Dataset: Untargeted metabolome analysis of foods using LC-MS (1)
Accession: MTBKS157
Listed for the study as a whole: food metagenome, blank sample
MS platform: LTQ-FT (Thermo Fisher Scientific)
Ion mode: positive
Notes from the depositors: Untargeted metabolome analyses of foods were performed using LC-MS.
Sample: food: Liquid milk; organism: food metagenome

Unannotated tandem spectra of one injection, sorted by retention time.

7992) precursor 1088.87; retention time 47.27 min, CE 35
1070.3722 65
1069.6362 49
1009.3672 100
982.4889 55
939.3055 32
890.8445 19
887.0675 42
884.6697 60
830.8289 29
779.2554 27
771.7015 18
584.8566 53
560.4484 32
417.9406 48

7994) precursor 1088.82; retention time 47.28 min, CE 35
1070.5718 25
1069.8760 28
1046.3513 42
1044.3291 100
1015.4152 24
1012.9128 21
971.1155 34
966.0662 22
959.6344 22
919.5278 36
861.3392 28
792.4420 18
756.8010 28
626.0122 40

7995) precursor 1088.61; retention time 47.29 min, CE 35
1080.2927 60
1070.7400 78
1069.0881 77
1057.4326 70
1056.0020 55
1052.0264 54
1045.0576 100
1014.2268 65
986.4520 80
985.6287 52
980.7574 61
963.9333 53
884.7675 57
780.9585 48

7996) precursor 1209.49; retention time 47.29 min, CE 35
1193.0627 54
1192.4406 30
1191.6743 66
1190.6892 31
1189.5229 89
1080.6003 33
1065.6833 31
1022.4093 45
1021.7865 33
993.9407 29
983.7062 100
972.5564 30
918.8411 33
820.1953 49

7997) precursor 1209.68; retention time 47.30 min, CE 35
1192.8073 50
1191.7957 100
1189.5719 49
1186.9927 36
1181.7560 89
1136.6287 26
1120.2339 40
1119.5208 60
1094.0371 36
1064.4531 28
983.7230 40
827.9587 27
762.4837 27
675.9972 36

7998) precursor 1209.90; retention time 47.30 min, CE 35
1192.6956 100
1191.7549 63
1189.9604 25
1184.3186 40
1167.7148 31
1163.8678 39
1162.2974 40
1156.4445 38
1153.7766 28
1100.5669 32
1021.0736 27
983.5969 81
876.5192 25
682.3956 45

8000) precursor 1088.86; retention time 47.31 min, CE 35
1070.9435 30
1070.2850 39
1060.5259 37
1053.4064 30
960.5908 25
877.1727 34
837.1088 93
803.6056 44
769.8527 42
623.5428 38
606.1597 23
557.4512 100
509.6021 32
382.1434 27

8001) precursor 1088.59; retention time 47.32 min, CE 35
1071.4558 55
1070.7830 77
1059.9106 73
1057.2388 100
1045.7070 49
1014.7183 49
963.7684 70
886.2874 63
858.4258 82
857.6481 63
826.5360 58
731.6955 76
499.5257 59
492.4172 85

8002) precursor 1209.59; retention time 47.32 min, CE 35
1192.8750 39
1192.1818 27
1181.6848 31
1174.9829 34
1167.3058 35
1160.6526 26
1135.8873 47
1129.7283 35
1116.1284 31
1085.5264 30
1081.7017 27
983.4512 100
967.8590 29
660.2808 34

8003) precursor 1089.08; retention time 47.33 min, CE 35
1080.3157 100
1074.5940 55
1070.4841 43
1061.6147 24
1046.5729 24
1044.5967 58
1027.6211 25
974.4346 22
959.5938 30
917.1736 29
912.1842 31
809.3530 79
754.1517 22
601.4618 22

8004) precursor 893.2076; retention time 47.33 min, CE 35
879.1337 93
876.4955 60
862.6259 92
843.5786 52
827.9506 87
822.8709 42
805.8851 54
780.1727 37
768.8145 63
754.4340 100
694.4453 52
675.3372 47
534.4620 41
471.4178 39

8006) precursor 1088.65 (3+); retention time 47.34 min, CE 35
1992.8319 32
1989.5824 11
1983.3668 100
1980.1058 29
1977.5328 51
1964.7478 8
1961.9677 12
1959.4344 9
1958.5885 57
1949.6949 22
1941.4476 40
1917.4667 8
1908.4342 13
1894.2253 29

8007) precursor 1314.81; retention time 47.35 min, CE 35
1296.7644 85
1264.8768 87
1257.6489 35
1253.8645 45
1211.7888 72
1189.9546 91
1184.9226 13
1173.2715 100
1171.2657 98
1166.1414 29
991.3521 44
844.0780 28
442.1309 23

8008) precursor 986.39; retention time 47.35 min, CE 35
969.5067 100
968.6660 33
965.9539 34
964.1295 47
957.8280 68
954.3374 87
941.7765 54
940.6445 73
922.2853 30
900.1586 37
865.3718 38
825.8807 31
791.8854 33
611.4976 33

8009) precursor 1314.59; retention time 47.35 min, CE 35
1296.9143 41
1296.0151 100
1279.5146 81
1278.6047 47
1265.2023 47
1243.3799 67
1237.7028 34
1196.8624 33
1188.6261 35
1167.0366 29
1132.8381 45
1095.0629 25
1086.6920 35
1083.5007 25

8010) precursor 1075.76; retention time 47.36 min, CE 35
1061.3691 27
1058.7495 41
1031.5463 100
1004.4465 44
989.3374 37
959.2358 24
952.5654 37
945.6907 81
938.5809 29
918.6753 31
871.3684 28
865.3151 23
848.1035 36
769.7228 35

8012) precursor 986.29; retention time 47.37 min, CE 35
969.5610 100
967.8379 35
965.7219 58
964.0792 11
959.2073 16
957.8062 21
956.3650 10
942.3722 33
941.3781 25
937.3634 11
867.9521 15
864.5234 15
742.6578 16
726.1481 12

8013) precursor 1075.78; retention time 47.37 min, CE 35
1061.4335 100
1057.4272 8
1052.3948 18
1037.0646 11
940.7875 23
903.5839 45
831.7227 21
768.2175 21
735.7507 19
459.4448 11

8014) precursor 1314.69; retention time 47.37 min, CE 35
1296.1731 100
1293.8459 17
1288.9657 41
1282.3112 17
1269.6311 9
1260.3442 10
1218.2601 21
1176.7554 8
1143.4288 19
1037.8525 12
963.9346 14
848.3564 19
773.1883 15
616.0431 44

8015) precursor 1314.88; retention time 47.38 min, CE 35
1298.1301 9
1152.8701 10
1095.5862 71
1083.7014 100
1016.9474 42
973.7656 41
600.6790 45
507.9810 11
417.9608 75

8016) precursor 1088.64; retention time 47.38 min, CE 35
1070.5000 100
1060.6348 19
1056.0497 30
1044.0734 18
1036.0022 31
1019.6091 22
1013.2930 27
1008.5698 53
1006.0597 17
981.1682 25
953.0325 30
925.6655 15
747.7723 22
661.3668 38

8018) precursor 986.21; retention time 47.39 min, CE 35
969.4796 100
966.8127 25
965.8801 48
965.2271 31
959.1927 41
954.1876 22
941.5530 43
937.8285 26
918.2166 47
900.6328 40
899.9073 32
867.9524 19
865.1057 39
754.3834 34

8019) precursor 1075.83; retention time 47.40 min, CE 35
1058.3768 32
1040.3588 38
1009.7218 40
1005.1129 33
977.3835 100
942.4548 55
880.7568 64
821.1632 30
777.4977 46
771.2531 33
746.6410 54
714.5809 58
705.3020 32
671.6401 31

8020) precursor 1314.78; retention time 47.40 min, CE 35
1297.4579 21
1295.6527 100
1280.9270 34
1255.5278 6
1173.9070 17
1145.3696 11
1084.6592 25
976.5123 4
944.5117 9
894.2539 5
736.5291 5
721.2118 11
650.3547 4
644.3490 5

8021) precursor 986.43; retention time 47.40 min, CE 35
971.2261 23
969.6836 57
968.6820 19
967.8431 23
965.8301 100
959.1946 38
948.1974 27
941.7532 91
937.2312 18
918.3116 22
899.9576 28
881.9557 41
864.5623 18
742.6726 24

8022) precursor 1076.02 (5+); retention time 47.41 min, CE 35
1998.3707 29
1988.4675 21
1981.7509 20
1975.6183 19
1972.2172 27
1962.5725 16
1961.9271 30
1959.5724 100
1937.6910 13
1932.8519 21
1900.6417 17
1881.7698 28
1139.0786 17
1055.9995 23

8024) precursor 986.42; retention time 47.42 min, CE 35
971.1522 26
970.4116 23
969.5272 87
968.2386 33
965.6846 100
962.9139 27
959.1896 44
957.8895 35
941.6305 79
899.9132 27
868.1187 21
743.4551 26
742.3828 40
725.5676 34

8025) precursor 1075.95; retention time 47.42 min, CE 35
1059.7781 22
1056.4458 34
1054.6692 100
1053.8829 17
1024.0238 35
990.6096 15
980.6982 41
929.9065 13
926.5955 22
896.9681 13
864.4286 19
796.4583 13
792.1744 27
682.4566 18

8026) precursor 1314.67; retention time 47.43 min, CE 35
1297.8666 5
1296.8186 27
1280.2051 100
1260.4307 42
1152.7333 8
1098.9358 6
962.5232 6
727.1995 8
721.8712 12
684.4220 7
670.9236 6
639.9388 9
534.3513 4
515.7590 13

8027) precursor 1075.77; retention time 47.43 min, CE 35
1058.1450 56
1036.6982 26
1035.0132 23
1005.2983 84
980.6719 46
974.3477 100
967.9651 84
890.9200 34
849.6735 41
834.2943 39
709.4232 14
708.1699 14
638.5438 32

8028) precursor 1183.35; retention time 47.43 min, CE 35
1159.4828 32
1158.5664 86
1152.7871 31
1152.1110 37
1150.9980 59
1148.4036 95
1083.3855 33
1080.5271 91
1079.8229 100
1076.4801 44
1040.4446 32
749.5910 55
672.8238 75
579.9429 46

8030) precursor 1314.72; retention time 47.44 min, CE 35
1296.4136 22
1282.2264 100
1280.5466 46
1266.9968 6
1229.3373 9
1186.5334 9
1103.5708 9
1094.9263 21
956.4386 5
831.3644 14
824.5368 8
763.1272 7
743.7636 7
652.3073 14

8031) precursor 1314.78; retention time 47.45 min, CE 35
1301.1467 20
1300.2397 100
1296.7203 49
1098.2930 5
1042.2393 35
974.5341 7
757.4254 7
573.5793 19
391.2500 13

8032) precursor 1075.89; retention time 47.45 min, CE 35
1058.6481 21
1047.9193 29
1033.6302 27
1018.0269 100
1015.1837 76
962.2128 56
919.2192 45
911.5255 46
906.8329 62
791.8815 35
710.5694 20
536.1339 13
453.0009 41
441.4291 20

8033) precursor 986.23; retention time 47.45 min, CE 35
970.0225 86
969.3240 100
967.6466 37
966.5005 30
965.6091 86
963.8817 52
959.5397 31
942.9701 36
941.4518 76
938.0052 25
899.8508 24
755.0938 25
742.4948 25
725.7124 31

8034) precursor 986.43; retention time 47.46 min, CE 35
969.6748 100
967.6390 40
966.3020 36
965.6215 74
964.1720 18
959.7998 30
942.2097 15
941.3616 31
918.0084 16
913.5146 15
900.0560 27
867.7075 16
743.3326 16
719.4949 20

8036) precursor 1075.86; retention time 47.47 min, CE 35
1058.6815 15
1053.5688 13
1047.8770 100
1027.0028 6
984.3916 19
904.5962 20
864.4723 45
858.1511 22
834.5432 9
832.8770 14
814.8600 16
676.2900 21
618.5218 12
410.4857 16

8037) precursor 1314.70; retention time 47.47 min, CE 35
1296.7750 100
1295.8118 46
1294.9382 54
1290.9006 27
1288.6200 51
1287.4950 89
1283.4186 60
1278.8505 36
1277.7123 94
1275.0319 18
1264.3306 47
1240.4844 29
1219.5680 29
976.2684 39

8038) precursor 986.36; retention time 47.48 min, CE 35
970.6077 15
969.5973 100
965.8398 78
964.9443 22
959.5312 14
956.1819 16
942.6045 16
941.5948 64
940.1520 20
936.5210 28
900.5037 20
865.4332 46
861.4907 15
742.5419 17

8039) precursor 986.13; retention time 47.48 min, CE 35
969.6979 100
966.1410 45
965.4834 36
963.9470 24
959.4192 23
942.7119 31
941.2139 24
917.9423 20
882.0109 18
869.1187 20
868.0496 16
742.7725 17
720.1299 19
682.9308 19

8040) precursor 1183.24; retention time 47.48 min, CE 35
1159.2458 27
1158.4292 87
1150.7799 100
1148.9526 61
1135.8877 29
1133.9618 63
1127.0952 26
1121.8726 34
1104.7568 22
1104.0498 29
1096.9160 21
1076.9326 44
1066.3757 55
900.7850 20

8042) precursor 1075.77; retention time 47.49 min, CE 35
1058.7922 10
1057.2372 19
1054.4276 59
1051.6416 14
1047.6575 19
1040.6350 10
1019.5406 10
1002.6097 53
984.7510 31
973.4951 100
898.4679 31
791.7393 35
673.5575 14
638.4565 15

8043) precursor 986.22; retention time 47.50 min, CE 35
970.6698 15
969.6567 100
968.6248 14
967.6306 15
965.6641 69
963.3125 14
958.8536 17
957.4647 15
942.7649 23
938.3127 14
937.4926 12
900.6534 16
882.0585 12
742.7896 19

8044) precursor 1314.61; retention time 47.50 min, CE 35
1297.9202 14
1296.7561 100
1287.4874 12
1285.7336 22
1272.6442 29
1269.1602 38
1265.3381 79
1204.8835 19
1168.4064 14
1155.0884 25
1137.5640 13
1097.7219 27
1072.2938 20
463.3207 18

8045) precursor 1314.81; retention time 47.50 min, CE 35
1300.0442 100
1298.1663 74
1293.4574 22
1292.0938 39
1290.8997 31
1289.8027 43
1285.8729 65
1262.7217 89
1218.3379 16
1118.6511 36
1104.5614 18
1102.0928 19
974.5529 17
782.8744 18

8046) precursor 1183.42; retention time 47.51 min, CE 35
1159.6412 14
1158.5922 59
1151.2983 33
1150.4744 100
1148.2365 23
1144.5039 21
1136.3737 33
1121.9995 15
1094.3793 26
1081.2729 20
1080.3234 54
1076.7863 14
898.4550 14
897.4612 16

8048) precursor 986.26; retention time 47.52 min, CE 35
969.4934 100
966.6157 19
965.6508 73
963.0338 21
959.3004 41
955.1672 18
942.8602 26
941.5348 24
918.2661 22
900.6434 19
868.0927 23
865.8347 18
754.5730 17
742.6355 28

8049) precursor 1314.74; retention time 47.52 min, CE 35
1297.3340 100
1279.9915 24
1268.8801 29
1244.5208 14
1231.9758 20
1187.4078 43
1152.7579 20
1147.6177 25
1138.3756 15
1102.5432 30
1085.0592 30
991.5592 24
680.4840 20
669.3041 17

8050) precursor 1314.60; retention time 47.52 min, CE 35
1297.6223 42
1283.1049 22
1271.8745 65
1247.7896 22
1238.3984 100
1189.1558 38
1148.5829 92
1117.7045 65
1084.9609 56
924.1549 40
781.7583 11
584.3367 20
484.2805 20
466.2868 17

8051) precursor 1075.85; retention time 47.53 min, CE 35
1061.6970 7
1054.4872 100
959.3507 11
951.8936 5
898.7258 10
887.6562 10
808.5760 10
789.3333 14
769.5331 5
754.0608 27
742.3839 26
725.3564 10
681.9232 6
601.9811 10

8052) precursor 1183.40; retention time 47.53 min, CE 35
1160.5514 13
1158.6134 40
1157.0388 30
1152.7380 14
1151.8213 18
1150.4894 100
1148.9102 18
1137.7920 11
1119.9824 15
1083.6768 23
1080.9857 24
1080.0631 25
1076.5571 16
900.4537 11

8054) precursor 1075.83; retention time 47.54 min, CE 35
1058.7131 51
1048.6947 98
984.2510 99
970.8484 96
946.6113 72
916.5851 45
871.2947 36
830.3999 100
827.6639 67
821.5690 51
630.2496 64
571.1084 69
538.4130 71
457.2292 46

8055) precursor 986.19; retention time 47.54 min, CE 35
970.2174 18
969.4386 100
968.0996 42
966.8650 17
965.8077 54
964.9985 24
963.3298 18
957.6418 31
942.6910 38
941.6621 25
868.8168 19
867.7281 16
865.1517 18
742.8373 16

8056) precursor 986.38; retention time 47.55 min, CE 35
972.1718 12
970.7897 15
969.6436 100
968.1096 29
966.2592 16
965.5480 83
956.4146 10
941.4911 41
939.8278 14
900.1449 16
898.8040 10
867.8719 23
825.7725 13
725.6801 10

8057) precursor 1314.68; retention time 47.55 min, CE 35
1296.8536 65
1294.8735 100
1285.5151 14
1244.6489 27
1184.1198 20
1183.3302 100
1142.4318 13
1140.6705 21
1109.7026 12
1094.9054 53
921.5074 30
657.8185 25
645.1186 13
525.3545 18

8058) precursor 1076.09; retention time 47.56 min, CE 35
1058.7915 87
1005.9841 87
742.4689 29
667.6423 100
546.7551 50
524.2435 80
496.7523 62

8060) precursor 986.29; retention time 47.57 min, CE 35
970.8936 13
969.5828 100
967.7384 24
965.5891 74
964.1666 16
963.0837 17
959.3269 23
958.0281 15
942.5615 14
941.5697 26
918.0193 20
900.1239 18
825.7976 18
742.4268 16

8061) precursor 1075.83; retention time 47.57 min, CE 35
1058.7125 79
1047.6083 100
1039.3179 35
1034.6455 25
1032.0756 45
1015.3595 86
1004.2667 21
978.0413 30
857.2986 98
795.2039 21
792.3503 25
784.4930 60
719.5770 64
496.4696 82

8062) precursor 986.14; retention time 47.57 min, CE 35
969.6199 86
968.0627 59
966.6316 36
965.7175 100
959.1570 55
956.3595 36
949.4785 24
942.7861 55
918.4677 37
915.0438 31
900.7937 41
868.1702 32
792.1710 29
742.6438 50

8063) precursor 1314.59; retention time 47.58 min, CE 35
1207.5569 35
1200.3191 100
1184.9390 80
1177.6671 35
1174.9741 86
1149.0717 36
1139.0674 33
1133.8779 35
1076.4822 27
905.4329 69
807.4328 35
780.1937 55
778.4305 33
494.5699 93
